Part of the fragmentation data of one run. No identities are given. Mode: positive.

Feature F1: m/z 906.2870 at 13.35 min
data <- data.frame(mass_to_charge = c(355.0694, 429.0902, 239.0938, 359.0280, 299.0625, 225.0442, 356.0728, 167.0553, 430.0886, 357.0706, 431.0906, 360.0328, 221.0838, 281.0505, 301.0630, 415.0389, 285.0076, 341.0171, 240.0944, 418.9969, 300.0644, 149.0440, 295.1049, 373.0778, 416.0363, 222.0856, 369.1253, 241.0936, 401.9854, 475.0012, 503.1010, 361.0361, 226.0431, 489.0527, 400.9853, 420.9928),
  intensity = c(100, 69, 67, 64, 59, 35, 28, 25, 22, 17, 17, 16, 15, 15, 14, 13, 13, 12, 12, 11, 11, 10, 10, 10, 9, 7, 7, 7, 6, 6, 6, 5, 5, 5, 5, 5))

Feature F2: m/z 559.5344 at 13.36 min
data <- data.frame(mass_to_charge = c(237.1205, 319.2024, 355.0924, 203.1002, 556.2871, 316.9975, 540.9790, 489.2599, 513.2430, 189.0581, 391.2102, 195.1043, 305.0529, 557.4741, 178.1719, 223.0198, 399.4091, 403.2498, 154.0509, 383.1362, 157.1209, 517.2853, 285.9988, 492.1053, 323.1514, 499.2384, 460.1684, 251.0328, 267.1136, 269.0601, 271.9938),
  intensity = c(100, 95, 95, 93, 88, 86, 86, 84, 83, 82, 80, 79, 79, 79, 78, 78, 77, 77, 76, 75, 74, 74, 73, 73, 72, 71, 70, 68, 68, 68, 67))

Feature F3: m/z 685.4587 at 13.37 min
data <- data.frame(mass_to_charge = c(341.0305, 232.0056, 291.0027, 629.0241, 355.0681, 240.0448, 325.2979, 317.9922, 158.9679, 242.0342, 298.0776, 345.1460, 317.0090, 403.1511, 683.4806, 465.3383, 552.3342, 214.9976, 326.0048, 496.2496, 219.1303, 259.9622, 440.1964, 319.1183, 347.0954, 626.2708, 619.5381, 623.3228, 191.0277, 191.0742, 306.9953, 145.0117, 194.9564, 237.1087, 539.2319, 616.9940),
  intensity = c(100, 54, 53, 48, 47, 46, 46, 43, 42, 42, 41, 40, 39, 37, 36, 35, 35, 34, 34, 34, 34, 33, 33, 32, 32, 31, 31, 31, 31, 30, 30, 30, 30, 30, 30, 29))

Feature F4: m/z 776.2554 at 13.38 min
data <- data.frame(mass_to_charge = c(355.0696, 299.0615, 359.0323, 356.0702, 371.1007, 429.0860, 357.0666, 223.0641, 360.0286, 285.0141, 225.0435, 300.0600, 372.1009, 430.0896, 445.1159, 341.0171, 167.0549, 224.0635, 375.0829, 503.1052, 374.0888, 361.0187, 415.0373, 267.0072, 344.9841, 268.9774, 281.0545, 301.0603, 373.0864, 316.9955, 149.0457, 239.0967, 226.0461),
  intensity = c(100, 56, 40, 37, 25, 25, 24, 21, 21, 20, 17, 14, 13, 13, 11, 10, 10, 10, 7, 7, 7, 7, 6, 6, 5, 5, 5, 5, 5, 4, 4, 4, 4))

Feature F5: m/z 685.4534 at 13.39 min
data <- data.frame(mass_to_charge = c(553.3433, 361.0324, 419.0052, 137.0628, 608.3895, 683.3815, 497.2755, 445.2802, 592.2896, 381.1667, 177.0847, 631.1132, 157.1277, 173.0842, 220.1036, 197.0756, 178.0121, 345.1011, 547.4363, 340.9830, 370.2520, 263.1614, 599.4862, 355.1403, 183.0824, 365.1356, 682.6451, 371.1126, 182.1861, 215.0077, 225.0440, 496.2812, 111.1149, 479.1516, 140.0860, 322.9845),
  intensity = c(100, 91, 85, 84, 84, 77, 72, 69, 69, 68, 66, 62, 61, 61, 61, 58, 57, 57, 56, 54, 53, 52, 52, 51, 51, 51, 51, 50, 49, 49, 49, 49, 49, 49, 48, 48))

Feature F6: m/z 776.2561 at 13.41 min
data <- data.frame(mass_to_charge = c(355.0694, 299.0625, 359.0282, 371.1006, 356.0703, 223.0636, 285.0088, 429.0900, 357.0688, 360.0299, 281.0511, 445.1203, 372.1031, 225.0480, 373.0807, 167.0544, 300.0617, 286.0113, 361.0269, 266.9974, 224.0664, 297.0807, 430.0900, 303.0197, 415.0370, 431.0862, 341.0183, 287.0083, 301.0597, 268.9802, 149.0420, 239.0960, 446.1224, 503.1168),
  intensity = c(100, 58, 50, 32, 28, 27, 26, 18, 17, 14, 13, 13, 13, 12, 12, 11, 11, 10, 9, 9, 9, 9, 8, 7, 7, 7, 6, 6, 5, 5, 5, 4, 4, 4))

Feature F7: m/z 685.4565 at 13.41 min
data <- data.frame(mass_to_charge = c(496.2726, 683.2752, 683.4885, 149.0467, 226.2134, 682.2675, 117.0923, 312.7347, 535.2703, 120.0806, 243.0276, 573.3845, 449.0361, 333.2361, 510.9992, 609.3909, 683.6534, 131.0079, 206.8941, 275.0505, 223.1426, 287.1418, 653.4484, 131.0696, 144.0389, 359.0303, 261.0809, 604.9903, 211.1413, 403.2754, 283.2895, 369.2426, 601.2702, 229.0825, 405.0990, 240.0321),
  intensity = c(100, 99, 91, 63, 63, 62, 62, 60, 59, 57, 56, 53, 53, 52, 52, 52, 50, 49, 49, 49, 48, 48, 48, 47, 47, 47, 47, 47, 46, 45, 45, 45, 43, 43, 42, 42))

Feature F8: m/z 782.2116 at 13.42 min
data <- data.frame(mass_to_charge = c(357.0651, 355.0700, 356.0695, 301.0591, 299.0633, 361.0242, 373.0901, 359.0251, 223.0636, 360.0272, 358.0678, 300.0597, 429.0831, 359.0608, 287.0071, 431.0835, 374.0933, 432.0952, 363.0201, 225.0455, 375.0715, 371.0987, 226.0618, 283.0449, 147.0721, 780.5209, 285.0097, 305.0174, 268.9941, 448.1222, 430.0855, 341.0149, 342.0111, 235.1035, 433.0976, 303.0208),
  intensity = c(100, 64, 64, 55, 42, 38, 38, 36, 34, 31, 30, 25, 24, 20, 20, 20, 18, 17, 15, 14, 14, 13, 13, 12, 11, 11, 11, 11, 11, 10, 10, 10, 10, 9, 9, 9))

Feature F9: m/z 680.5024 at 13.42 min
data <- data.frame(mass_to_charge = c(551.3290, 495.2647, 607.3892, 663.4623, 664.4568, 608.3955, 496.2714, 439.2014, 552.3265, 591.2867, 678.4838, 209.0759, 553.3469, 665.4542, 221.0370, 589.4938, 96.0550, 495.2131, 203.0716, 375.1563),
  intensity = c(100, 83, 61, 36, 36, 30, 30, 28, 27, 8, 7, 6, 6, 5, 4, 4, 4, 4, 4, 4))

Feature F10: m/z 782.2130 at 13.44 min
data <- data.frame(mass_to_charge = c(357.0698, 355.0699, 299.0610, 356.0715, 361.0260, 358.0674, 301.0629, 359.0324, 371.1056, 360.0233, 167.0552, 223.0641, 431.0864, 300.0614, 225.0407, 373.0976, 226.0485, 432.0847, 362.0241, 372.0968, 430.0877, 239.0920, 302.0653, 283.0449, 224.0640, 359.0733, 669.5219, 281.0477, 374.1108, 303.0214, 287.0078, 343.0154, 429.0867, 417.0286, 341.0219, 344.0103),
  intensity = c(100, 78, 55, 55, 44, 41, 37, 37, 30, 30, 28, 27, 26, 25, 25, 23, 21, 20, 19, 18, 17, 16, 15, 14, 14, 14, 13, 10, 10, 10, 10, 9, 9, 9, 9, 9))

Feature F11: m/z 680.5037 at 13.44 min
data <- data.frame(mass_to_charge = c(495.2672, 551.3276, 607.3911, 608.3912, 552.3257, 663.4494, 496.2698, 664.4572, 439.2022, 665.4706, 553.3327, 440.2136, 677.4336, 609.3875),
  intensity = c(100, 96, 73, 33, 32, 31, 30, 22, 19, 10, 8, 6, 6, 4))

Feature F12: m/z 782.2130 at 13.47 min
data <- data.frame(mass_to_charge = c(357.0651, 299.0629, 355.0688, 359.0303, 356.0711, 223.0599, 358.0626, 287.0061, 225.0583, 360.0258, 373.0972, 301.0569, 300.0705, 371.1066, 430.0961, 361.0210, 285.0022, 342.0164, 362.0204, 446.1273, 376.0799, 288.0154, 305.0114, 224.0608, 780.5225, 297.0805, 429.0794, 259.1577, 633.9373, 169.0489, 305.2375, 406.2144, 177.0082, 507.1032, 282.0457, 594.3163),
  intensity = c(100, 95, 83, 66, 53, 52, 42, 41, 38, 36, 34, 33, 31, 29, 28, 27, 26, 26, 24, 23, 21, 21, 21, 19, 19, 18, 18, 16, 16, 16, 16, 16, 16, 16, 16, 16))

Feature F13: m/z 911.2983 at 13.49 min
data <- data.frame(mass_to_charge = c(355.0690, 239.0911, 429.0843, 430.0876, 357.0671, 431.0859, 299.0602, 356.0647, 225.0405, 240.0928, 359.0308, 432.0855, 361.0218, 300.0598, 360.0259, 167.0557, 301.0572, 221.0821, 281.0475, 241.0920, 285.0046, 341.0152, 416.0374, 358.0595, 226.0423, 149.0414, 295.1011, 420.9849, 504.1056, 168.0563, 297.0999, 415.0349, 227.0375, 169.0552, 418.9883, 417.0280),
  intensity = c(100, 82, 75, 72, 72, 66, 63, 50, 35, 35, 35, 35, 34, 33, 31, 30, 27, 26, 19, 17, 16, 16, 14, 14, 14, 13, 12, 12, 12, 12, 12, 12, 11, 11, 11, 11))

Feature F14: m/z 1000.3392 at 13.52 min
data <- data.frame(mass_to_charge = c(299.0560, 355.0617, 359.0292, 429.0833, 371.1011, 356.0790, 357.0676, 300.0582, 373.0723, 285.0072, 445.1134, 431.0957, 373.1110, 430.0788, 361.0114, 266.9930, 446.1161, 372.0857, 358.0648, 268.9694, 372.1206, 302.9985, 167.0526, 300.0343, 225.0516, 341.0100, 239.0881, 505.1108, 360.0197, 340.9862, 281.0456, 301.0628, 356.0052, 225.0281, 282.0434, 374.0944),
  intensity = c(100, 91, 85, 58, 53, 53, 37, 37, 28, 26, 23, 21, 18, 18, 17, 16, 15, 15, 15, 14, 14, 14, 14, 13, 13, 12, 11, 11, 11, 11, 10, 9, 9, 9, 9, 9))

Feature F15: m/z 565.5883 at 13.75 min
data <- data.frame(mass_to_charge = c(310.3107, 282.2787, 283.2850, 311.3142, 299.3088, 281.2962, 327.3347, 277.1333, 99.0809, 519.2864, 563.3608, 282.3142, 509.3257, 246.0820, 328.3466, 136.0452, 245.1677, 343.0591, 139.0358, 115.0803, 213.0741, 377.1036, 161.0298, 267.2335, 360.1391, 177.0782, 273.1812, 351.1528, 273.0682, 478.2099, 473.2432, 352.0981, 531.1617, 179.0616, 217.0970, 233.0274),
  intensity = c(100, 61, 21, 20, 14, 14, 13, 10, 10, 9, 9, 8, 8, 8, 8, 7, 7, 7, 7, 7, 7, 7, 7, 6, 6, 6, 6, 6, 6, 6, 6, 6, 6, 6, 6, 6))

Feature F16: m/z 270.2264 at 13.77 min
data <- data.frame(mass_to_charge = c(225.1577, 168.1019, 167.1165, 226.1378, 140.1045, 207.1454, 112.0731, 98.0560, 270.2302, 141.0828, 224.1236, 208.1480, 212.1229, 126.0914, 129.0853, 168.1719, 241.1626, 137.0824, 180.1412, 171.1038, 140.0739, 97.0589, 149.1070, 152.1114, 186.0919, 142.1210, 187.1164, 226.0851, 193.1157, 175.1216, 136.0720, 143.0825, 190.1322, 227.1406, 141.1025, 183.1158),
  intensity = c(100, 64, 32, 29, 27, 22, 12, 12, 10, 10, 8, 8, 7, 7, 7, 6, 6, 6, 6, 6, 5, 5, 5, 5, 5, 5, 5, 5, 5, 5, 5, 5, 5, 5, 4, 4))

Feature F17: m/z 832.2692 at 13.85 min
data <- data.frame(mass_to_charge = c(355.0686, 299.0605, 239.0933, 356.0704, 359.0280, 357.0614, 167.0521, 225.0449, 415.0369, 281.0491, 221.0850, 300.0683, 240.1035, 429.0893, 341.0164, 418.9926, 416.0343, 285.0097, 503.1146, 373.0900, 430.0851, 207.0358, 360.0293, 361.0270, 301.0496, 226.0416, 241.0891, 149.0403, 420.0135, 283.0522, 346.9756, 295.0935, 282.0450, 475.0061, 273.1819, 296.0994),
  intensity = c(100, 82, 47, 37, 27, 26, 24, 23, 22, 21, 21, 19, 18, 17, 14, 13, 13, 12, 12, 11, 10, 9, 9, 9, 8, 7, 7, 6, 6, 6, 6, 6, 6, 5, 5, 5))

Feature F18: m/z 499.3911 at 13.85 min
data <- data.frame(mass_to_charge = c(273.1757, 274.1816, 273.1290, 271.1676, 162.0333, 282.0629, 123.0280, 193.0886, 279.1603, 401.2998, 391.1952, 226.9782, 323.1541, 365.1393, 440.1581, 196.0867, 443.0870, 132.9908, 455.2371, 191.1093, 327.2064, 330.0403, 385.2910, 124.0854, 212.0195, 439.2119, 295.2531, 304.9831, 377.2794, 458.3855),
  intensity = c(100, 20, 10, 9, 7, 6, 6, 6, 5, 5, 5, 5, 5, 5, 5, 5, 5, 5, 4, 4, 4, 4, 4, 4, 4, 4, 4, 4, 4, 4))

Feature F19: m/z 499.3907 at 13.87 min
data <- data.frame(mass_to_charge = c(273.1786, 274.1830, 499.3864, 271.1631, 291.1872, 216.1010),
  intensity = c(100, 13, 11, 8, 6, 4))

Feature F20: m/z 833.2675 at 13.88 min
data <- data.frame(mass_to_charge = c(355.0625, 299.0578, 239.0889, 356.0663, 359.0265, 357.0656, 167.0514, 300.0633, 415.0390, 221.0822, 225.0380, 285.0178, 301.0544, 429.0890, 373.0835, 503.0958, 241.0843, 360.0363, 295.1112, 416.0388, 359.0711, 281.0584, 417.0429, 431.0743, 222.0787, 341.0106, 168.0558, 240.0936, 503.1347, 169.0520, 344.9616, 149.0381, 504.0746, 489.0589, 282.0647, 227.0229),
  intensity = c(100, 78, 62, 47, 37, 27, 26, 26, 25, 19, 18, 17, 16, 16, 14, 13, 13, 12, 11, 10, 10, 10, 10, 10, 9, 9, 9, 8, 8, 8, 8, 7, 7, 7, 7, 7))

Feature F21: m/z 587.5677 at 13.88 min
data <- data.frame(mass_to_charge = c(121.0492, 585.4213, 469.3422, 154.0846, 284.2892, 205.0430, 301.0060, 545.3219, 117.0936, 273.1812, 342.2818, 123.0290, 283.1204, 473.3140, 186.0518, 225.0409, 305.0683, 102.0906, 205.0269, 235.0852, 385.1692, 148.9704, 242.0835, 274.1145, 211.9409, 281.1293, 402.9522, 269.0195, 419.1754, 452.1609, 276.9098, 585.4888),
  intensity = c(100, 97, 93, 91, 91, 88, 88, 85, 81, 81, 80, 77, 76, 76, 73, 73, 72, 71, 70, 68, 68, 67, 67, 67, 65, 65, 65, 64, 64, 64, 63, 63))

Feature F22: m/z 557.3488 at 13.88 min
data <- data.frame(mass_to_charge = c(273.1782, 499.3764, 274.1878, 500.3601, 271.1746, 500.2411, 229.0512, 554.5089, 269.0647, 291.1715, 554.3429, 272.1742, 173.0233, 217.0805, 502.2635, 301.0275),
  intensity = c(100, 25, 23, 13, 10, 6, 5, 5, 5, 5, 5, 4, 4, 4, 4, 4))

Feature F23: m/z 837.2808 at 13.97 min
data <- data.frame(mass_to_charge = c(355.0743, 167.0525, 239.0915, 299.0593, 357.0796, 356.0628, 300.0634, 357.0571, 356.0829, 301.0632, 359.0267, 240.0947, 225.0468, 358.0629, 360.0299, 285.0071, 361.0336, 221.0830, 241.0909, 416.0328, 417.0306, 286.0074, 282.0531, 415.0292, 168.0633, 241.1150, 225.0179, 499.4107, 227.0200, 341.0091, 358.1086, 149.0464, 374.0851, 375.0939, 281.0575, 430.1299),
  intensity = c(100, 71, 70, 65, 53, 52, 50, 50, 49, 48, 32, 30, 28, 26, 25, 22, 22, 22, 19, 19, 18, 17, 15, 14, 13, 12, 11, 11, 11, 10, 10, 10, 10, 10, 10, 10))

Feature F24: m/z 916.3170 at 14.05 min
data <- data.frame(mass_to_charge = c(101.0707, 226.9480, 216.9185, 534.9469, 251.0132, 102.0679, 362.9229, 295.9279, 402.8134, 459.5225, 507.9359, 544.0623, 645.9955, 626.9046, 123.0363, 714.9772, 855.2324, 189.0281, 198.0544, 462.1979, 486.9562, 601.0709, 313.0146, 857.2349, 587.5583, 589.2973, 218.9184, 291.1655, 297.0107, 447.1144, 914.2037, 485.0840, 602.8945, 445.8278, 328.0422, 254.1553),
  intensity = c(100, 25, 17, 14, 12, 10, 10, 9, 9, 9, 8, 8, 8, 8, 8, 8, 8, 7, 7, 7, 7, 7, 7, 7, 7, 7, 7, 7, 7, 7, 7, 7, 6, 6, 6, 6))

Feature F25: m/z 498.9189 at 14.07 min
data <- data.frame(mass_to_charge = c(226.9579, 273.1807, 158.9641, 274.1917, 497.3890, 162.0491, 227.9541, 271.1739, 211.1193, 429.3058, 497.1947, 496.1854, 230.1433, 433.0358, 433.3181, 317.1973, 147.0033, 189.0596, 137.0546, 372.1599, 198.9956, 394.2477, 159.0240, 259.0063, 456.3640),
  intensity = c(100, 92, 46, 16, 10, 8, 7, 6, 6, 6, 6, 5, 5, 5, 5, 5, 4, 4, 4, 4, 4, 4, 4, 4, 4))

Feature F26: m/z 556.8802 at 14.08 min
data <- data.frame(mass_to_charge = c(226.9480, 216.9269, 218.9214, 158.9633, 273.1806, 352.8900, 499.3964, 500.3735, 287.1525, 554.3965, 554.3589, 282.9718, 433.2003, 291.0901, 303.1261, 419.0245, 226.0567, 328.2047, 369.1927, 553.8734, 249.0292, 398.0542, 421.2061, 350.9849, 217.1082, 363.0681, 311.1746, 353.0587, 271.1779, 295.0624, 363.0363, 371.1175, 204.9732, 276.1743, 130.0956, 285.0548),
  intensity = c(100, 46, 29, 29, 22, 13, 11, 10, 8, 8, 8, 8, 7, 7, 6, 6, 6, 6, 6, 6, 6, 6, 6, 6, 5, 5, 5, 5, 5, 5, 5, 5, 5, 5, 5, 5))

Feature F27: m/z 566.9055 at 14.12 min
data <- data.frame(mass_to_charge = c(226.9542, 158.9654, 310.3194, 282.2802, 273.1837, 327.3452, 281.2919, 283.2429, 311.3174, 283.2826, 299.3073, 226.9020, 159.9677, 499.3782, 283.0267, 451.2592, 511.2614, 216.9232, 362.9312, 539.2426, 164.0302, 268.9709, 284.2684, 176.9449, 252.0396, 309.3487),
  intensity = c(100, 62, 52, 39, 15, 13, 9, 9, 8, 8, 8, 7, 6, 5, 5, 5, 5, 5, 4, 4, 4, 4, 4, 4, 4, 4))

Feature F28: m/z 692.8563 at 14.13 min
data <- data.frame(mass_to_charge = c(226.9531, 216.9187, 690.4830, 158.9689, 690.9963, 352.9116, 690.9443, 218.9292, 362.9111, 420.8802, 354.8961, 352.8519, 284.9140, 691.3470, 499.4010, 147.0030, 625.3117, 227.9476, 690.3734, 282.9613, 349.2154, 206.9404, 286.9219, 385.0089, 218.9000, 216.0977, 420.8335, 422.9162, 273.1689, 282.9838, 362.8611, 690.8929, 489.0477, 159.0036, 371.0748, 630.0296),
  intensity = c(100, 61, 26, 21, 14, 13, 13, 13, 10, 9, 8, 7, 7, 6, 6, 6, 6, 6, 6, 5, 5, 5, 5, 5, 5, 5, 5, 5, 5, 5, 5, 5, 5, 5, 4, 4))

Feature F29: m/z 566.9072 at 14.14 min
data <- data.frame(mass_to_charge = c(226.9523, 158.9640, 310.3206, 282.3000, 282.2809, 311.3069, 310.2940, 310.2436, 281.2879, 327.3387, 283.2624, 362.9266, 300.3042, 309.3391, 328.3316, 299.2764, 227.9438, 321.0169, 299.3087, 328.3039, 159.9665, 282.2104, 273.1664),
  intensity = c(100, 83, 27, 23, 19, 16, 16, 11, 9, 8, 8, 6, 6, 6, 6, 6, 5, 5, 5, 5, 5, 5, 4))

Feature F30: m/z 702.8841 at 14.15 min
data <- data.frame(mass_to_charge = c(226.9493, 158.9617, 362.9212, 294.9407, 430.9189, 227.9555),
  intensity = c(100, 26, 19, 6, 5, 4))

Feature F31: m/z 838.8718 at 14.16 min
data <- data.frame(mass_to_charge = c(226.9523, 362.9312, 430.9206, 837.2010, 294.9406, 158.9695, 566.8907, 498.9313, 300.0643, 498.8929),
  intensity = c(100, 49, 39, 22, 13, 10, 8, 7, 4, 4))

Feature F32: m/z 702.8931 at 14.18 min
data <- data.frame(mass_to_charge = c(226.9504, 362.9236, 430.8962, 294.9348, 158.9646),
  intensity = c(100, 31, 22, 11, 10))

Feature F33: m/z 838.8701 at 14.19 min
data <- data.frame(mass_to_charge = c(226.9519, 430.9117, 362.9254, 294.9406, 498.9063, 566.8962, 837.2007, 158.9599, 363.9264),
  intensity = c(100, 47, 45, 14, 11, 11, 10, 7, 5))

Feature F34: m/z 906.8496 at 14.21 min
data <- data.frame(mass_to_charge = c(226.9537, 430.9111, 362.9276, 498.8934, 294.9225, 158.9608, 566.9236),
  intensity = c(100, 54, 43, 15, 10, 9, 4))

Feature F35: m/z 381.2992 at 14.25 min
data <- data.frame(mass_to_charge = c(291.1720, 336.2270, 234.1123, 180.1018, 279.1711, 337.2368, 236.1318, 263.1364, 292.1732, 126.0922, 112.0744, 225.1596, 235.1129, 206.1149, 293.1793, 157.1352, 265.1484, 322.2150, 263.1818, 166.0876, 178.1218, 178.0865, 182.1163, 206.0829, 308.2204, 308.2002, 320.1979, 235.1402, 306.2243),
  intensity = c(100, 89, 47, 27, 26, 25, 17, 17, 16, 16, 12, 11, 11, 9, 8, 8, 8, 7, 7, 7, 7, 7, 7, 6, 5, 5, 4, 4, 4))

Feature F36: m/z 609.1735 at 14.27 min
data <- data.frame(mass_to_charge = c(545.1307, 517.1393, 563.1451, 527.1198, 546.1361, 500.1222, 499.1286, 528.1274, 471.1350, 517.1940, 529.1297, 547.1626, 498.1259, 526.1129, 543.1561, 562.1362, 501.1557, 565.1523, 564.1765, 565.1221, 515.1395, 525.1325, 497.1249, 226.9536, 477.1677, 492.1594, 408.1297, 606.4843, 544.1602, 519.1591, 565.5674, 531.1475, 310.1053, 239.9849, 516.1353, 328.1049),
  intensity = c(100, 58, 53, 52, 44, 31, 26, 21, 18, 14, 14, 13, 13, 12, 12, 11, 11, 11, 10, 10, 10, 9, 8, 8, 8, 8, 8, 7, 7, 7, 7, 7, 7, 7, 6, 6))

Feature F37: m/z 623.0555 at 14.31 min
data <- data.frame(mass_to_charge = c(540.0083, 558.0207, 477.9929, 393.9669, 455.9823, 413.9764, 475.9894, 351.9614, 540.9998, 415.9787, 331.9547, 269.9445, 353.9487, 457.9875, 478.9848, 395.9728, 414.9659, 125.9919, 559.0081, 245.9389, 311.9591, 289.9675, 329.9606, 309.9561, 287.9508, 246.9267, 352.9392),
  intensity = c(100, 35, 34, 23, 16, 14, 14, 14, 13, 12, 11, 8, 8, 7, 7, 6, 5, 5, 5, 5, 5, 5, 5, 4, 4, 4, 4))

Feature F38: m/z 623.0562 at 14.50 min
data <- data.frame(mass_to_charge = c(540.0118, 558.0219, 477.9927, 393.9732, 475.9902, 455.9897, 331.9550, 413.9830, 415.9751, 541.0110, 351.9651, 289.9436, 457.9854, 287.9474, 478.9811, 349.9629, 290.9240, 353.9559, 292.9202, 245.9331, 391.9701, 395.9655, 352.9493, 311.9481, 333.9577, 309.9561, 247.9350, 416.9683),
  intensity = c(100, 41, 38, 30, 27, 19, 16, 16, 15, 15, 11, 9, 7, 6, 6, 6, 6, 6, 5, 5, 5, 5, 5, 5, 5, 4, 4, 4))

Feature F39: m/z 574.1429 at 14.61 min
data <- data.frame(mass_to_charge = c(136.0624, 97.0292, 324.9610, 98.0323, 240.0977, 287.9670, 345.1367, 535.9355, 444.8044, 313.3005, 441.0018, 507.6851, 524.2034, 97.0616, 400.0313, 344.8607, 461.8683, 559.2478, 216.2227, 415.9813, 559.2787, 213.0074, 228.0714, 197.0701, 506.0753, 453.0982, 332.0806, 354.9160, 572.0255, 456.0557, 163.0769, 309.0554, 513.9929, 516.4667, 499.8285, 252.9054),
  intensity = c(100, 14, 11, 11, 10, 10, 10, 10, 10, 9, 9, 9, 9, 9, 9, 9, 9, 8, 8, 8, 8, 8, 8, 8, 8, 8, 8, 8, 8, 7, 7, 7, 7, 7, 7, 7))

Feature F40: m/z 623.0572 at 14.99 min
data <- data.frame(mass_to_charge = c(540.0069, 477.9873, 558.0192, 475.9998, 455.9966, 393.9764, 415.9805, 413.9719, 541.0103, 331.9589, 351.9616, 457.9839, 333.9571, 289.9428, 373.9703, 287.9439, 329.9608, 478.9955, 291.9428, 371.9623, 125.9893, 349.9677, 559.0182, 292.9244, 395.9750, 353.9685, 204.9776, 311.9481, 267.9454, 269.9378, 352.9452, 416.9586, 496.0066),
  intensity = c(100, 42, 36, 26, 25, 22, 17, 17, 17, 15, 12, 10, 9, 8, 7, 7, 7, 6, 6, 6, 6, 6, 6, 5, 5, 5, 5, 5, 5, 4, 4, 4, 4))

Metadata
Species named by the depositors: Colostethus panamansis
Acquired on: maXis
Study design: Bacterial isolates cultured from the skin of Panamanian rocket frogs were extracted and profiled by LC-MS/MS to map metabolites onto a 3D frog model. Isolates come from dorsal and ventral body regions of four frogs. Controls include an R2A medium blank and pure compounds.
Setting: ventral skin
Medium: R2A broth
Extract: ethyl acetate
Study: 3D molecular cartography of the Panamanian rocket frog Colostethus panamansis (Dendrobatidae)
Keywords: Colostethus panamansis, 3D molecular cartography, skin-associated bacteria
